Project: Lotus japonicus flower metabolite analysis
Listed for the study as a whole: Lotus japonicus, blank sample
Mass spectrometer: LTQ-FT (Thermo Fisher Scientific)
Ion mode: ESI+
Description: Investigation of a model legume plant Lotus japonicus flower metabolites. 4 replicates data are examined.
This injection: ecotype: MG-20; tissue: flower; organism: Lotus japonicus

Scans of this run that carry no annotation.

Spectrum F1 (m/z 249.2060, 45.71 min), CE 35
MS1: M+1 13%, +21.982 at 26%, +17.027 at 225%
# mass/charge	Rel. Int.
173.0052	100
114.9978	33
175.0728	6
100.9487	6
230.9814	4
174.0367	4

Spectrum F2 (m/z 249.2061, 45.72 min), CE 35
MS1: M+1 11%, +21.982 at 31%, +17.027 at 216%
# mass/charge	Rel. Int.
173.0042	100
115.0053	33
117.1117	11
174.1442	6
175.1386	5
231.0119	5

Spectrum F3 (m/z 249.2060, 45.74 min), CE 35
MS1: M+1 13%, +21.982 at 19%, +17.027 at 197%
# mass/charge	Rel. Int.
173.0095	100
114.9561	32
117.0299	10
101.0633	7
175.1052	7
174.0496	5
231.1570	4
133.0163	2

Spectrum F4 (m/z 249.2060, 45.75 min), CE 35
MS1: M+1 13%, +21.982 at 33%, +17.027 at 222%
# mass/charge	Rel. Int.
173.0221	100
115.0291	33
117.1509	12
175.0729	7
173.9994	4
230.9824	4

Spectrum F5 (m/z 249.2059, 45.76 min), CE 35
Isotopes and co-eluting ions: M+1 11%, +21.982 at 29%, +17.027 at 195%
# mass/charge	Rel. Int.
173.0221	100
115.0276	29
117.1330	12
175.1048	7
101.0960	6
231.0960	6
174.1272	3

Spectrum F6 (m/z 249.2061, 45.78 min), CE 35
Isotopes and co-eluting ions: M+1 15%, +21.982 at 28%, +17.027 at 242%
# mass/charge	Rel. Int.
173.0090	100
115.0077	33
117.1084	12
174.9954	7
174.0104	5
101.0833	5
231.1544	4
133.0145	2

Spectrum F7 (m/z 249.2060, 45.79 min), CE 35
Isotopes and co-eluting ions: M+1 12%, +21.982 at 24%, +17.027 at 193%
# mass/charge	Rel. Int.
172.9951	100
115.0118	31
117.1537	13
175.0256	7
101.0737	6
231.1664	5
174.1430	5

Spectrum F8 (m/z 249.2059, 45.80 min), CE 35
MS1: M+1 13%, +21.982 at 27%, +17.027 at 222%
# mass/charge	Rel. Int.
173.0109	100
117.1502	12
175.0083	8
101.0572	6
231.0177	4
174.0318	4

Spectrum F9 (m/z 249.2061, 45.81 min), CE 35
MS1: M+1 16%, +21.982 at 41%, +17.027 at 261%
# mass/charge	Rel. Int.
173.0451	100
115.0283	34
117.0993	12
230.9692	6
101.0644	6
175.0135	5

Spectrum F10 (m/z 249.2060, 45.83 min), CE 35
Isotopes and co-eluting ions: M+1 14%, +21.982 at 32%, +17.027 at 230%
# mass/charge	Rel. Int.
173.0402	100
114.9893	34
117.1488	11
230.9425	6
101.1311	6
175.1030	5

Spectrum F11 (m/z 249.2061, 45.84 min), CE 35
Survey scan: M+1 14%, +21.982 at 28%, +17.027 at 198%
# mass/charge	Rel. Int.
173.0182	100
115.0190	32
117.0511	12
101.0700	6
175.0979	6
231.0988	5
174.1394	4

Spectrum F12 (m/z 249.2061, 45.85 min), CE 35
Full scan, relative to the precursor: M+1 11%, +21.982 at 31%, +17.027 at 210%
# mass/charge	Rel. Int.
173.0667	100
115.0259	30
117.1506	11
175.1198	6
100.9879	5
231.0869	5
174.1322	4

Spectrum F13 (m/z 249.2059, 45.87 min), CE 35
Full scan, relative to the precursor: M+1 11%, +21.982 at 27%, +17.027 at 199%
# mass/charge	Rel. Int.
172.9898	100
114.9742	34
117.0140	12
175.0354	8
231.0678	5
174.0367	4

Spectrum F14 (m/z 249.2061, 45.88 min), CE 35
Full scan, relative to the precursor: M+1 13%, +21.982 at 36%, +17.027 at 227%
# mass/charge	Rel. Int.
173.0498	100
117.1583	11
175.0657	6
101.0919	6
231.0848	5
174.1571	4

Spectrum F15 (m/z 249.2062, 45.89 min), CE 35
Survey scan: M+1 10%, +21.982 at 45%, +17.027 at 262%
# mass/charge	Rel. Int.
173.0659	100
115.0008	33
117.1223	13
101.0592	6
175.1563	6
231.0055	5

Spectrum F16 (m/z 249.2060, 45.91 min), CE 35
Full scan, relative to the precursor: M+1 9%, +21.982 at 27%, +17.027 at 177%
# mass/charge	Rel. Int.
173.0337	100
114.9815	32
117.0464	13
101.1149	7
231.0231	6
175.1325	6

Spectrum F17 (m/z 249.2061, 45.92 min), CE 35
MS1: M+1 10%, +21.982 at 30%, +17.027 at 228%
# mass/charge	Rel. Int.
173.0218	100
117.0557	11
175.0213	7
101.0732	6
174.0353	5
231.2174	4

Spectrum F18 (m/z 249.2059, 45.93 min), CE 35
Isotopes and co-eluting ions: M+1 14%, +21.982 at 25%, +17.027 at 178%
# mass/charge	Rel. Int.
173.0361	100
115.0947	32
117.1478	12
175.0639	7
101.0926	5
174.1040	4
231.0822	3

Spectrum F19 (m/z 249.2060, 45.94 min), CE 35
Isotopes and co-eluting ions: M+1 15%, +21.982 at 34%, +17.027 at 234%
# mass/charge	Rel. Int.
173.0204	100
114.9990	34
117.1521	11
101.0914	8
175.1239	7
174.0681	4
230.9806	4

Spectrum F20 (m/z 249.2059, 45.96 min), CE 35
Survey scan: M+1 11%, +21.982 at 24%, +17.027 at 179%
# mass/charge	Rel. Int.
173.0059	100
115.0514	34
175.0708	7
101.0282	7
231.0461	5
174.1298	4

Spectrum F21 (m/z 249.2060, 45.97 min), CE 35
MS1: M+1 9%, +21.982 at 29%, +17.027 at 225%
# mass/charge	Rel. Int.
172.9833	100
114.9977	32
117.0173	12
175.0549	8
101.0781	8
174.0320	4
231.1191	4

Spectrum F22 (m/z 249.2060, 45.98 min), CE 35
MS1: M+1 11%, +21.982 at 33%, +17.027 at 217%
# mass/charge	Rel. Int.
173.0345	100
114.9914	34
117.0941	11
101.1014	6
175.1055	6
231.1119	4

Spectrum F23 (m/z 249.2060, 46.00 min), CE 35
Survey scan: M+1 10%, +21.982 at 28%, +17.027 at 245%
# mass/charge	Rel. Int.
173.0285	100
114.9809	31
117.0703	13
100.9803	7
174.9860	6
230.9036	5
174.0678	5

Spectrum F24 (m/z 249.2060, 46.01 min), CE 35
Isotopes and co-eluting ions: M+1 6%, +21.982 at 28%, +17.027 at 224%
# mass/charge	Rel. Int.
173.0299	100
115.0783	29
117.0843	11
101.0493	6
175.0673	6
174.1502	5
231.0845	4

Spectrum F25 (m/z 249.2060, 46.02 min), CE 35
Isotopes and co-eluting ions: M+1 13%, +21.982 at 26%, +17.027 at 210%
# mass/charge	Rel. Int.
173.0555	100
115.1283	30
117.1438	11
101.1045	6
174.2038	6
175.1643	5
231.0266	4

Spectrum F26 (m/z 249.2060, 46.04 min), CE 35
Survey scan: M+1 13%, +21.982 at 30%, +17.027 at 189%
# mass/charge	Rel. Int.
172.9910	100
115.0024	32
117.1198	13
175.0556	8
230.8416	5
173.9294	4

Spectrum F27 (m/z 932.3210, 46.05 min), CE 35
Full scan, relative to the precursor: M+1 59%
# mass/charge	Rel. Int.
896.9683	100
896.3165	20
557.1285	16
866.9247	14
559.2129	13
649.1068	10
601.0925	10
619.1432	9
309.1150	7
323.1016	7
325.1772	6
291.0787	6
311.1454	6
583.1227	6
589.0683	5
631.1085	5
541.0859	5
849.1809	5
600.3894	4
655.1638	4
425.1305	4
831.0913	4
523.1678	4
565.1051	4
495.1767	3
365.2688	3
613.2095	3
341.0518	3
367.2088	3
573.2162	3
866.2882	3
685.0842	3
648.5021	3
673.0009	3
353.2697	3
879.2078	3

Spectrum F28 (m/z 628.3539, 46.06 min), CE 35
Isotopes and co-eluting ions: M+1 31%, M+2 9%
# mass/charge	Rel. Int.
593.2691	100
575.2805	8
345.3622	3

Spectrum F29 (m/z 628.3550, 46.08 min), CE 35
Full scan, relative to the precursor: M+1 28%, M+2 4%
# mass/charge	Rel. Int.
593.2660	100
575.2455	7
345.2431	3

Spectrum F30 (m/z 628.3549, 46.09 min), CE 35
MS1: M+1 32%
# mass/charge	Rel. Int.
593.2280	100
575.1808	8
345.3996	4

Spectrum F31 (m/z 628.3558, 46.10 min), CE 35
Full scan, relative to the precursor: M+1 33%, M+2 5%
# mass/charge	Rel. Int.
593.2609	100
575.3497	8
345.3909	3

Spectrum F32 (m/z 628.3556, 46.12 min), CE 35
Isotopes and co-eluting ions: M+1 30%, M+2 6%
# mass/charge	Rel. Int.
593.2511	100
575.1344	8
345.3118	4

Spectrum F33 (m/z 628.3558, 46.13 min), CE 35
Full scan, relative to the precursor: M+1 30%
# mass/charge	Rel. Int.
593.2552	100
575.2277	8
345.2590	3

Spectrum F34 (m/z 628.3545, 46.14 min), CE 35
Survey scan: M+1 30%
# mass/charge	Rel. Int.
593.2651	100
575.1559	8
345.2090	4

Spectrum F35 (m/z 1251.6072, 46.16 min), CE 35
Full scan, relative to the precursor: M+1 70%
# mass/charge	Rel. Int.
455.1454	100
473.2177	80
635.0367	69
973.1078	63
1119.0667	60
780.9365	50
437.3693	47
619.0187	42
1105.1107	42
630.9192	40
648.8984	28
810.9312	26
613.1713	22
472.3835	21
425.4099	17
436.7641	14
599.2594	12
634.2574	12
1207.5724	11
1118.4288	11
792.9341	11
419.3565	10
956.5892	9
617.0182	8
397.3597	7
1070.1765	7
942.9583	6
1104.3673	6
581.4089	5
605.0105	4
1213.3771	4
1103.3085	4
456.0548	4
794.5704	4
1208.5735	4
1233.5361	4

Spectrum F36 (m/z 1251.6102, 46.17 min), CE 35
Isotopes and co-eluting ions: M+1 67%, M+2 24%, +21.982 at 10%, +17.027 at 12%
# mass/charge	Rel. Int.
455.3230	100
634.8077	69
973.1570	57
1118.9216	55
1104.9540	52
473.2558	48
437.2572	45
619.0580	27
780.9886	25
649.0295	25
613.1515	21
631.0503	17
811.0956	15
425.4666	13
617.2018	12
419.3714	10
956.9211	10
1208.7084	10
599.0255	9
601.1464	9
423.4678	8
1207.7098	7
595.3546	7
1206.8713	7
938.9048	6
1205.4291	6
793.0011	6
776.9482	6
581.2357	6
1089.2365	5
810.3914	5
924.8997	5
630.4219	5
762.7144	4
407.4435	4
925.7296	4

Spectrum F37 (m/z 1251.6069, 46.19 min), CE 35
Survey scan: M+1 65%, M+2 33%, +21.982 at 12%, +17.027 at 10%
# mass/charge	Rel. Int.
455.1602	100
1119.1064	94
473.3054	70
437.2545	70
973.2025	67
635.1064	49
1105.2408	44
619.0117	42
780.8417	35
630.9664	31
811.2261	31
613.3330	27
616.8998	23
649.0785	21
1104.5590	21
472.7006	19
634.4689	17
1207.6219	17
599.5266	16
425.2683	16
419.4619	15
972.5499	13
792.9089	13
598.8636	12
763.0508	9
1208.5759	9
745.1797	9
423.1850	8
601.2236	7
1118.4124	7
938.7915	6
810.4318	6
397.2520	6
942.8220	6
391.2456	6
565.3919	6

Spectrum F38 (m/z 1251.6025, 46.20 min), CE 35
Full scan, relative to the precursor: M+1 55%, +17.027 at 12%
# mass/charge	Rel. Int.
455.2490	100
1105.1384	70
972.9711	64
1118.9999	61
473.0693	57
634.9327	56
437.3834	45
618.9810	37
631.1337	32
781.0582	25
613.1045	24
648.7889	18
810.9278	18
617.0076	17
425.2863	15
419.3427	14
600.6787	11
472.2404	11
599.1500	10
1205.6163	9
1207.9895	7
1118.2504	7
634.2074	7
762.8003	7
1089.2643	7
583.1313	6
439.0991	6
942.8866	6
792.8632	6
1104.1962	6
956.5702	5
794.7182	5
777.2295	5
796.9883	5
595.3931	5
581.2893	5

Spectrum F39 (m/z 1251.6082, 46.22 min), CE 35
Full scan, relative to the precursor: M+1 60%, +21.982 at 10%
# mass/charge	Rel. Int.
455.2082	100
1105.0393	88
973.1194	67
437.3334	64
1119.0999	50
473.2415	42
634.8901	35
630.8593	32
613.1752	28
619.1353	24
599.0244	22
617.1465	22
781.2041	22
811.0132	20
419.3695	20
1118.4254	20
780.6008	19
649.1899	14
792.5956	12
616.0713	11
581.4561	11
763.3321	11
618.4960	10
425.2307	10
423.4042	9
793.3179	8
600.9150	8
421.3768	8
439.5367	8
583.1903	8
1207.0659	7
1089.0905	7
956.5367	7
762.5511	7
484.7458	6
957.1935	5

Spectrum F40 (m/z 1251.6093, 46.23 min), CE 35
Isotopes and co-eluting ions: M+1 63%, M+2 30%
# mass/charge	Rel. Int.
455.2435	100
1105.1219	78
437.3647	77
973.0465	65
780.9340	41
1119.1012	40
473.1666	39
634.8518	31
617.0502	29
630.8704	29
613.4880	21
619.2521	20
1118.3700	19
599.0783	17
957.1177	15
419.3652	14
810.6270	14
792.8693	13
648.9626	12
612.7196	12
618.6338	11
425.4853	9
595.3201	9
439.3876	9
601.1893	9
762.9997	9
565.1563	7
954.8811	7
441.2227	7
581.4073	7
943.0417	6
1208.3499	6
421.3607	6
582.9736	5
794.8361	5
811.4707	5
